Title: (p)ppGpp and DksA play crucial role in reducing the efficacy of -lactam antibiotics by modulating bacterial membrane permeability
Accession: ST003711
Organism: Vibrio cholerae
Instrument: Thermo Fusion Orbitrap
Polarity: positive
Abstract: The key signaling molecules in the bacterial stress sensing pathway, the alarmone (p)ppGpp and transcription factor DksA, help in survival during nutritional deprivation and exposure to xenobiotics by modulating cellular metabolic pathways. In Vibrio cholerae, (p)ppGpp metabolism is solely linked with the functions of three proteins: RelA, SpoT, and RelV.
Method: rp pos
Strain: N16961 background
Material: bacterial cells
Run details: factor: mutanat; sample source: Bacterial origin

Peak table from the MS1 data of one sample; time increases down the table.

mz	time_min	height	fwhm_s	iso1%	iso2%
248.9674	1.90	5.5e3	33	-	-
241.2526	1.90	4.7e3	69	-	-
203.0591	1.90	4.1e3	16	-	-
146.9376	1.93	8.2e3	108	-	-
124.1203	1.93	4.0e3	16	-	-
88.0394	1.93	4.0e3	16	-	-
617.1968	1.93	3.8e3	11	-	-
265.2164	1.93	3.6e3	16	-	-
222.1125	1.93	3.4e3	12	-	-
141.0910	1.96	1.1e4	21	-	-
197.1900	1.96	9.5e3	179	-	-
233.1133	1.96	9.3e3	14	-	-
357.0669	1.96	8.1e3	196	-	-
91.0391	1.96	7.8e3	221	-	-
589.0447	1.96	7.3e3	46	-	-
225.0429	1.96	6.1e3	179	-	-
332.1454	1.96	5.8e3	16	-	-
213.1486	1.96	4.7e3	47	-	-
313.2140	1.96	4.0e3	58	-	-
158.1540	1.99	2.1e4	14	-	-
266.0424	1.99	2.0e4	9	-	-
130.9652	1.99	1.7e4	40	-	-
239.1490	1.99	5.0e3	11	-	-
146.0812	1.99	4.7e3	186	-	-
158.0029	1.99	4.2e3	21	-	-
362.1388	1.99	4.0e3	23	-	-
107.9505	1.99	3.1e3	14	-	-
125.0428	1.99	3.0e3	18	-	-
270.0138	2.02	1.4e4	9	-	-
299.2946	2.02	1.1e4	141	-	-
151.1482	2.02	8.5e3	78	-	-
189.0006	2.02	5.2e3	30	-	-
128.1071	2.02	5.0e3	42	-	-
152.0165	2.02	3.8e3	18	-	-
241.2050	2.02	3.4e3	16	-	-
286.2822	2.02	3.4e3	18	-	-
175.0965	2.02	2.8e3	12	-	-
97.0077	2.05	5.4e3	73	-	-
431.0860	2.05	5.2e3	105	-	-
442.3012	2.05	4.3e3	14	-	-
